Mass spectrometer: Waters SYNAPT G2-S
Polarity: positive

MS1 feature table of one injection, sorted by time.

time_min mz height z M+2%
11.45 262.115 2.3e2 - -
11.45 199.097 2.0e2 - -
11.45 684.197 1.7e2 - -
11.45 375.250 1.6e2 - -
11.45 473.345 1.4e2 - -
11.53 357.148 1.3e3 - -
11.53 425.136 3.1e2 - -
11.53 290.073 2.8e2 - -
11.53 172.153 2.5e2 - -
11.53 291.158 2.4e2 - -
11.53 379.917 2.0e2 - -
11.53 410.856 1.9e2 - -
11.53 162.128 1.8e2 - -
11.53 332.212 1.8e2 - -
11.53 269.138 1.4e2 - -
11.58 640.448 3.8e2 - -
11.58 155.155 3.2e2 - -
11.58 234.893 2.7e2 - -
11.58 153.116 2.6e2 - -
11.58 173.108 1.8e2 - -
11.58 237.110 1.7e2 - -
11.64 661.469 6.0e2 - -
11.64 220.111 4.3e2 - -
11.64 191.130 3.7e2 - -
11.64 164.107 3.5e2 - -
11.64 214.113 2.9e2 - -
11.64 177.139 2.3e2 - -
11.64 556.860 2.3e2 - -
11.64 181.109 2.3e2 - -
11.64 787.578 1.8e2 - -
11.72 125.071 5.5e2 - -
11.72 235.130 3.7e2 - -
11.72 717.564 2.9e2 - -
11.72 661.454 2.7e2 - -
11.72 295.152 2.2e2 - -
11.72 263.199 1.8e2 - -
11.72 685.432 1.7e2 - -
11.77 771.607 5.9e2 1 26
11.77 230.146 5.2e2 - -
11.77 199.094 4.0e2 - -
